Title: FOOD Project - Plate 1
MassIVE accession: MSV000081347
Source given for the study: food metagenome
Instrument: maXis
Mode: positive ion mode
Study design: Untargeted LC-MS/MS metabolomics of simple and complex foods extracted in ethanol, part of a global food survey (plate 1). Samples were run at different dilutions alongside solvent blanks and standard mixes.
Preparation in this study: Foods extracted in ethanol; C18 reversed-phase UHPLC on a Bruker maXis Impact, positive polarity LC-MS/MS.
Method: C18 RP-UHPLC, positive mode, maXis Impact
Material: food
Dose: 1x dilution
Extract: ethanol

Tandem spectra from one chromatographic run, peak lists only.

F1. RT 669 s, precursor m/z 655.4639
>50%: 653.4485. 10-50%: 133.0897; 653.7880; 652.8408; 652.6329; 468.3107; 505.3301; 447.2993; 621.4415; 533.3598; 432.2790; 653.2389; 461.3044; 391.2424; 534.3536; 527.3438; 587.4763; 382.2343; 548.3635; 652.7744; 87.0469; 585.4012.

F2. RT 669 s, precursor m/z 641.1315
>50%: 447.3055; 438.3028; 409.2775; 389.2607; 117.0938. 10-50%: 505.3500; 157.1231; 563.3892; 467.3207; 621.4341; 380.2553; 496.3538; 175.1367; 313.2025; 371.2508; 519.3547; 108.0888; 380.7545; 439.3009; 526.3485; 584.3995; 331.2107.

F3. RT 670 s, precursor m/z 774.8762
>50%: 774.8763. <10%: 737.5139; 175.1371; 679.4725; 467.3246; 117.0955; 438.2968; 133.0881; 447.3040; 389.2599; 409.2756; 505.3405; 438.8038; 313.2075; 157.1257; 351.2322; 483.3210; 99.0848; 496.3432; 723.5101; 468.3200; 177.1158.

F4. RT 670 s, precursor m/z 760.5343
>50%: 760.5352. <10%: 759.0290; 438.2984; 99.0826; 117.0948; 563.3942; 467.3196; 496.3409; 175.1386; 505.3472; 409.2811; 447.3005; 737.5190; 621.4348; 475.3207; 525.3637; 725.9871; 583.4078; 446.2953; 726.2439; 679.4837; 389.2639.

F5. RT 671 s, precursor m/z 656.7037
>50%: 656.7021. <10%: 89.0626; 177.1153; 133.0896; 417.2736; 653.7957; 447.2863; 563.3764; 653.2585; 641.3887; 653.4498; 175.1386; 144.0829; 577.3961; 381.2516; 533.3585; 431.2838; 453.3158; 504.3365; 482.3298; 512.3525; 654.1079.

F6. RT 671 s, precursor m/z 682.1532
>50%: 682.1490. 10-50%: 678.9656; 678.7171; 679.4797; 679.2189; 678.4657. <10%: 447.3035; 679.9858; 467.3271; 621.4416; 679.7239; 157.1262; 409.2787; 117.0950; 680.4941; 375.2492; 607.4164; 431.2854; 389.2570; 186.1315; 380.2538; 438.3001.

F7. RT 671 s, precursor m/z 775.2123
>50%: 775.2129. <10%: 117.0940; 175.1380; 409.2798; 737.5225; 380.2598; 438.2979; 409.7802; 467.3171; 447.3040; 389.2660; 563.3851; 186.1281; 512.3364; 351.2291; 621.4318; 425.2730; 505.3490; 679.4845; 133.0902; 438.8008; 157.1253.

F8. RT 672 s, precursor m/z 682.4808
>50%: 682.4830. 10-50%: 678.9688; 679.2178; 679.4699. <10%: 678.7117; 117.0931; 467.3213; 175.1383; 679.9841; 438.2989; 621.4314; 351.2303; 409.2763; 563.3936; 505.3436; 433.2907; 402.2707; 525.3661; 554.3885; 313.2034; 583.4063; 389.2583.

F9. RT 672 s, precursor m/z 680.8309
>50%: 678.7140; 678.4630; 678.9664. 10-50%: 679.2164; 621.4280; 117.0964; 447.3058; 496.3430; 563.3889; 380.2566; 409.2780; 438.2990; 389.2617. <10%: 525.3649; 467.3230; 460.3096; 402.2670; 431.7895; 496.8411; 505.3417; 175.1380; 665.4636.

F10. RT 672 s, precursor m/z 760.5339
>50%: 760.5353. <10%: 117.0935; 490.3243; 679.4721; 438.2996; 409.2780; 157.1280; 505.3443; 380.2554; 496.3421; 447.3024; 525.3696; 410.2696; 737.5273; 467.3209; 175.1378; 99.0836; 563.3911; 313.2030; 432.2775; 351.2341; 583.4084.

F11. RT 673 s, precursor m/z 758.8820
>50%: 755.5229; 755.7741; 755.2717. 10-50%: 175.1374; 467.3254; 505.3462; 563.3892; 621.4291; 409.2806; 679.4729; 389.2583; 117.0951; 725.4885; 438.3031; 447.3037; 737.5233; 133.0903; 313.2094; 496.3330; 468.3136; 461.3034; 374.2383.

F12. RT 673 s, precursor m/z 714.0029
>50%: 711.8339; 711.4970; 712.1682. 10-50%: 712.4994. <10%: 117.0948; 712.2414; 133.0884; 711.0002; 563.3828; 710.5069; 711.7330; 679.4780; 696.8147; 697.4990; 175.1354; 438.2983; 711.9803; 447.2975; 710.7503; 697.1613; 87.0456; 711.2547.

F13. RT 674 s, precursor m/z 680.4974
>50%: 678.7164; 678.9697; 678.4673. 10-50%: 438.3020; 447.3011; 467.3221; 563.3918; 665.4698; 489.3394; 409.2784; 621.4355; 505.3494; 460.3139; 389.2578; 351.2380; 607.4120; 431.2892; 491.3292; 497.3403; 371.2491; 380.7553; 233.1811.

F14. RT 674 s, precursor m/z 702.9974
>50%: 682.4849; 682.1481; 700.9807; 682.8195; 700.7291; 700.4734; 701.4888; 133.0902; 175.1354. 10-50%: 117.0939; 701.2157; 177.1170; 683.1489; 438.3129; 447.3032; 512.3439; 621.4308; 380.2540; 700.2736; 476.3183; 115.0792; 541.3597.

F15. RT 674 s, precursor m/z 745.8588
>50%: 745.8591. <10%: 744.0170; 744.2601; 117.0933; 726.5043; 726.2460; 447.3039; 395.2628; 743.7629; 467.3262; 389.2635; 621.4334; 468.3088; 409.2812; 679.4780; 697.1575; 186.1290; 489.3367; 449.2824; 497.3386; 726.0009; 438.3056.

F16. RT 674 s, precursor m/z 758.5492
>50%: 755.2685; 755.5214. 10-50%: 755.0137; 117.0946; 755.7722; 563.3909; 389.2617; 175.1388; 447.3036; 99.0845; 467.3209; 490.3259; 115.0794; 233.1803; 621.4344; 157.1284; 377.2247; 519.3502; 737.5162; 756.2716; 525.3624; 667.4330.

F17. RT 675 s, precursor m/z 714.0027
>50%: 711.8367; 711.4993; 712.1708. 10-50%: 117.0942; 177.1160; 711.0029; 711.2474; 409.2783; 496.3411. <10%: 133.0893; 679.4702; 697.1708; 483.3176; 512.3347; 710.7466; 607.3973; 555.3959; 233.1802; 389.2569; 404.2426; 166.0980; 642.9418.

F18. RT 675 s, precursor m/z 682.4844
>50%: 682.4843. <10%: 679.4779; 678.9671; 447.3064; 563.3938; 117.0944; 679.2175; 496.3441; 621.4326; 505.3429; 389.2615; 438.3057; 467.3227; 380.2585; 409.2788; 186.1306; 665.4656; 409.7796; 433.2847; 373.2502; 460.3199; 431.2913.

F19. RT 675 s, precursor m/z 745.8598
>50%: 745.8599. <10%: 744.2656; 468.3156; 744.0149; 117.0940; 438.3025; 175.1370; 439.2870; 409.2767; 447.3041; 233.1805; 726.0020; 389.2609; 743.7694; 410.2671; 651.4336; 388.2573; 679.4835; 525.3679; 726.4904; 737.5175; 743.5233.

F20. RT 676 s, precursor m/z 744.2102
>50%: 117.0943; 447.3092; 737.5220; 175.1377; 621.4359; 233.1811; 679.4733; 438.2975; 505.3410; 157.1148; 438.8005; 99.0817; 563.3892; 409.2781; 467.3231. 10-50%: 497.3383; 433.2856; 389.2597; 591.4040; 741.5275; 133.0884; 449.2805.

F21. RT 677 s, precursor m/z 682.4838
>50%: 682.4843. <10%: 678.9712; 460.3131; 438.2997; 402.2712; 505.3513; 679.4866; 447.3066; 389.2584; 679.2181; 665.4651; 433.2904; 117.0954; 431.2941; 491.3341; 375.2444; 380.2564; 621.4382; 467.3256; 563.3930; 607.4255; 186.1306.

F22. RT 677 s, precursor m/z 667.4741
>50%: 667.4742. <10%: 447.3043; 621.4343; 563.3931; 409.2789; 438.3012; 496.3474; 467.3192; 505.3492; 380.2564; 525.3637; 664.4520; 117.0946; 664.6575; 389.2589; 664.8588; 351.2346; 467.8226; 331.2191; 554.3899; 665.0529; 664.2596.

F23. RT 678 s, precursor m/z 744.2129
>50%: 117.0944; 737.5305; 563.3954; 496.3454; 409.2810; 467.3225; 389.2588; 447.3062; 439.2891; 438.3061; 505.3492; 175.1369. 10-50%: 380.2583; 679.4873; 410.2693; 468.3174; 525.3621; 526.3632; 157.1261; 497.3366; 621.4378; 371.2525.

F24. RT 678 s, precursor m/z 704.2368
>50%: 704.2361. 10-50%: 682.4853; 682.1520; 682.8185. <10%: 683.1581; 702.4803; 166.0948; 525.3704; 177.1162; 447.2993; 99.0834; 639.4168; 700.7256; 701.4993; 702.5532; 505.3357; 701.5588; 133.0910; 555.3864; 475.3186; 438.2962; 562.3783.

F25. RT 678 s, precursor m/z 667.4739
>50%: 667.4750. <10%: 447.3059; 438.2996; 389.2600; 563.3908; 621.4351; 409.2783; 467.3202; 505.3478; 664.6466; 664.4557; 117.0952; 496.3477; 380.2572; 664.8508; 664.2431; 438.8055; 233.1773; 186.1302; 313.2085; 371.2536; 380.7606.

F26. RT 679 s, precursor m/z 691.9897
>50%: 667.8099; 667.4708; 668.1420. 10-50%: 668.4823; 157.1266; 497.3430; 689.4734; 483.3237; 133.0903; 144.0820; 505.3457; 671.4616; 447.2981; 99.0841; 689.9781; 117.0932; 541.8745; 210.1225; 446.2954; 233.1810; 115.0801; 542.3524.

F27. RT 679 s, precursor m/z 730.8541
>50%: 730.8511. <10%: 447.3042; 389.2623; 175.1380; 729.0964; 117.0945; 505.3522; 409.2774; 679.4802; 417.2773; 715.2419; 533.3616; 563.3864; 475.3195; 728.8979; 682.8187; 467.8229; 715.4988; 693.4789; 446.3006; 621.4388; 438.3013.

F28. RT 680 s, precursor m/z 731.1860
>50%: 731.1849. <10%: 117.0943; 505.3456; 447.3018; 475.3147; 446.2983; 417.2761; 438.3007; 467.3227; 380.2595; 389.2627; 99.0828; 695.4742; 409.2786; 679.4826; 621.4395; 525.3703; 460.3085; 554.3864; 405.2606; 496.3470; 313.2055.

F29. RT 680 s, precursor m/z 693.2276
>50%: 693.2270. 10-50%: 667.8107; 667.4739; 668.1429. <10%: 668.4782; 563.3788; 166.0943; 505.3379; 87.0461; 133.0894; 99.0830; 433.2776; 679.4830; 681.9764; 447.3069; 144.0795; 403.2549; 614.4155; 157.1099; 388.2478; 188.1106; 438.2962.

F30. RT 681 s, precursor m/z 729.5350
>50%: 726.2535; 726.5063; 725.9980. 10-50%: 117.0951; 438.3037; 409.2809; 679.4756; 726.7479; 389.2620; 186.1296; 504.3385; 175.1364; 467.3220; 621.4293; 695.4762; 388.2552; 554.3878; 726.9948; 446.2990; 563.3942; 99.0841; 115.0783.

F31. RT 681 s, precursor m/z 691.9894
>50%: 667.8091; 667.4782. 10-50%: 668.1511; 668.4749; 679.4669; 117.0964; 133.0896; 175.1380; 157.1264. <10%: 668.8162; 144.0814; 689.5011; 477.3018; 688.4717; 570.3923; 671.7120; 389.2590; 504.3404; 533.3632; 688.9847; 177.1181; 482.3239.

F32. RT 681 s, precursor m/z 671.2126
>50%: 667.8090; 668.1440. 10-50%: 668.4773; 667.4752; 668.8122; 671.2131. <10%: 669.1462; 667.7214.

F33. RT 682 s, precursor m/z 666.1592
>50%: 447.3065; 389.2622; 505.3495; 467.3250; 409.2770; 438.3002; 621.4357; 496.3435; 117.0940; 563.3915. 10-50%: 664.4564; 438.8060; 525.3679; 380.2591; 351.2368; 664.6550; 496.8466; 313.2081; 467.8261; 583.4088; 175.1382; 409.7815.

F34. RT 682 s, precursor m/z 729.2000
>50%: 726.5022; 726.2509; 725.9926; 726.7548; 447.3056; 117.0937; 504.3406. 10-50%: 417.2763; 467.3243; 679.4789; 505.3477; 175.1386; 496.3444; 409.2821; 389.2583; 438.3010; 380.2569; 727.0049; 475.3184; 563.3892; 475.8233; 133.0900.

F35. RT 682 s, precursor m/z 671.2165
>50%: 667.8104; 668.1440. 10-50%: 668.4785; 667.4773; 671.2145; 668.8138. <10%: 669.1452.

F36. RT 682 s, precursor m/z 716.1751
>50%: 716.1759. <10%: 667.4737; 679.4792; 409.2808; 525.3630; 157.1271; 511.3513; 438.2989; 117.0939; 389.2627; 175.1379; 447.3010; 186.1310; 667.8047; 380.2565; 467.3236; 424.2819; 496.3432; 563.3818; 115.0791; 682.2208; 419.2775.

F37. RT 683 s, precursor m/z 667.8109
>50%: 667.8107. <10%: 447.3061; 409.2786; 505.3490; 563.3907; 621.4352; 467.3227; 389.2608; 438.3026; 380.2582; 117.0948; 496.3438; 525.3670; 175.1374; 186.1294; 438.8050; 664.6537; 409.7819; 157.1098; 467.8264; 313.2097; 622.4349.

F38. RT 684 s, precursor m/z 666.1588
>50%: 389.2625; 447.3075; 621.4388; 563.3917; 505.3477; 467.3252; 409.2800; 438.8022; 380.2589; 438.3023; 496.3439; 175.1376; 117.0951. 10-50%: 664.4520; 409.7817; 157.1093; 525.3662; 664.6517; 622.4430; 351.2342; 663.2255; 313.2082.

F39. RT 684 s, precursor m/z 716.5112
>50%: 716.5112. 10-50%: 714.9923. <10%: 117.0956; 409.2813; 621.4362; 467.3241; 453.3079; 511.3526; 389.2618; 709.4949; 447.3097; 395.2650; 380.2576; 482.3315; 438.3037; 496.3427; 563.3889; 679.4761; 313.2079; 525.3668; 351.2355; 651.4384.

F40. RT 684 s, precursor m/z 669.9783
>50%: 667.8105; 667.4760; 668.1449.

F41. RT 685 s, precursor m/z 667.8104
>50%: 667.8109. <10%: 447.3058; 505.3484; 389.2625; 438.3012; 467.3225; 409.2812; 563.3951; 380.2580; 621.4365; 117.0938; 351.2360; 175.1387; 525.3668; 331.2180; 496.3448; 467.8276; 313.2104; 438.8022; 409.7813; 554.3866; 448.3091.

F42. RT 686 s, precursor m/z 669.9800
>50%: 667.8113; 667.4767; 668.1453.

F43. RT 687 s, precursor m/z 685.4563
>50%: 685.4582. 10-50%: 682.4807; 682.2232. <10%: 682.1551; 681.9728; 682.8217; 682.7252; 682.9766; 667.4766; 683.1530; 683.2320; 683.4936; 667.8126; 670.9678; 671.2183; 553.3524; 665.4775; 668.1467; 671.4626; 497.2850; 608.4112; 552.3458.

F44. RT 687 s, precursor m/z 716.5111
>50%: 716.5132. <10%: 714.9954; 482.3272; 540.3754; 409.2788; 447.3041; 505.3494; 366.2417; 389.2630; 453.3113; 467.3274; 117.0952; 525.3671; 438.3007; 563.3939; 621.4333; 679.4774; 651.4489; 361.2321; 554.3896; 380.2531; 482.8346.

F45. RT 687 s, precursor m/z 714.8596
>50%: 711.4890; 438.3030; 117.0945; 621.4390; 419.2742; 409.2807; 709.4875; 679.4849; 505.3462; 467.3253; 175.1393; 389.2663; 651.4461; 711.2920; 395.2667; 563.3864; 477.3178; 482.3347. 10-50%: 447.3031; 711.6941; 569.3909; 157.1274.

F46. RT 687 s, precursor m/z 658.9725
>50%: 495.2814; 551.3430; 447.3061; 655.6530; 505.3508; 467.3245. 10-50%: 438.3028; 389.2665; 409.2790; 380.2562; 655.8595; 607.4080; 496.3448; 554.3824; 563.3941; 409.7863; 525.3688; 467.8229; 439.2149; 313.2099; 117.0938; 583.4147.

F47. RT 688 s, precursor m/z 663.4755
>50%: 660.2093; 660.4595; 659.9579; 660.7083. 10-50%: 495.2800; 467.3229; 551.3453; 438.3016; 660.9636; 447.3057; 621.4350; 409.2788; 563.3964; 496.3446; 389.2621; 505.3488; 175.1379; 607.4117; 439.2149; 380.2584; 117.0939; 496.2822.

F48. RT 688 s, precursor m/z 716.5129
>50%: 716.5134. <10%: 714.9969; 117.0943; 467.3237; 438.3026; 447.3060; 511.3504; 709.4980; 424.2922; 389.2635; 593.4042; 496.3486; 505.3498; 99.0841; 175.1413; 409.7859; 563.3942; 409.2749; 431.2966; 482.3322; 380.2607; 453.3105.

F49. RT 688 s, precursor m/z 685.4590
>50%: 685.4594. 10-50%: 682.4804; 682.2258; 681.9728; 682.7224; 682.9802. <10%: 682.1559; 682.8234; 667.4764; 683.2296; 667.8113; 683.1559; 668.1443; 671.2153; 670.9714; 671.4715; 683.4934; 553.3531; 380.2605; 671.7179; 117.0956; 679.4819.

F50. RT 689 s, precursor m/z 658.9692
>50%: 389.2628; 655.8465; 409.2813; 495.2793; 117.0949; 438.3037; 447.3093; 656.0559; 554.3919; 563.3854; 496.3452. 10-50%: 380.2583; 496.8456; 505.3466; 551.3532; 175.1408; 655.6496; 371.2493; 468.3165; 621.4377; 233.1860; 410.2770.

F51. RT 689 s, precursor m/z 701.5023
>50%: 701.5023. 10-50%: 438.2997. <10%: 186.1300; 409.2809; 679.4866; 699.7515; 380.2606; 117.0956; 447.3054; 431.2936; 682.2213; 496.3423; 438.8044; 99.0851; 681.9745; 682.4672; 351.2357; 402.2752; 525.8685; 389.2649; 505.3405; 496.8551.

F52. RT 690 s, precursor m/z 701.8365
>50%: 701.8370. <10%: 682.2220; 447.3050; 117.0951; 467.3243; 699.4911; 699.9949; 505.3513; 679.4801; 549.3769; 438.3009; 563.3868; 380.2557; 681.9703; 699.7457; 409.2812; 186.1329; 621.4410; 402.2693; 518.3609; 389.2630; 496.3446.

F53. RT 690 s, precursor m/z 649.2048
>50%: 649.2038. <10%: 646.8350; 570.3874; 647.2545; 410.2712; 432.2882; 511.3485; 647.0010; 497.8370; 388.2604; 424.2870; 439.2994; 438.2907; 476.3117; 175.1400; 446.8052; 577.3862; 497.3398; 435.2768; 647.4594; 446.3024; 391.2450.

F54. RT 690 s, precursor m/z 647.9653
>50%: 117.0966; 446.2950; 468.3171; 563.4008; 319.1884; 504.8444; 504.3407; 645.6937; 409.2824; 533.3616; 151.0903; 569.3932; 639.4130; 584.4006; 438.2926; 621.4470; 439.2905; 496.3439; 333.2051; 99.0833; 527.3561; 599.9402.

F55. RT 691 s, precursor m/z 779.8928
>50%: 779.8901. <10%: 679.4845; 737.5277; 438.3007; 447.3060; 409.2833; 562.3877; 117.0960; 99.0832; 519.3542; 777.5596; 186.1311; 497.3404; 175.1407; 380.2553; 133.0903; 431.2973; 621.4336; 433.2892; 525.3682; 554.3922; 548.3774.

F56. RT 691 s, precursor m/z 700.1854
>50%: 696.9838; 438.3004; 621.4400; 496.3489; 402.2742; 467.3217; 682.2241; 389.2574; 505.3419; 697.2502; 175.1386; 489.3375; 447.3015; 117.0953; 697.4955; 431.2936; 696.7408; 313.2081. 10-50%: 448.3126; 233.1848; 373.2488; 157.1097.

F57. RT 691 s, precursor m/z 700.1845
>50%: 696.7341; 696.9872; 117.0941; 409.2810; 447.3069; 496.3445; 682.2272; 433.2903. 10-50%: 402.2720; 679.4814; 438.3047; 607.4226; 373.2483; 467.3217; 547.3829; 380.2557; 697.4847; 175.1394; 621.4439; 505.3446; 665.4686; 389.2586.

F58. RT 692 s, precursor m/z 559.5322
>50%: 559.5356. <10%: 559.4150.

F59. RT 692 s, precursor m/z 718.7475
>50%: 716.5121; 716.1790; 716.8462. 10-50%: 717.1813; 718.7482. <10%: 715.5043.

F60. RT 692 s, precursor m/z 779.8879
>50%: 779.8883. <10%: 117.0963; 389.2646; 737.5319; 380.2605; 621.4284; 409.2823; 99.0833; 175.1391; 467.3234; 548.3675; 496.3496; 186.1289; 526.3585; 738.5316; 777.5524; 432.2812; 519.3513; 679.4855; 563.3950; 447.3096; 133.0897.
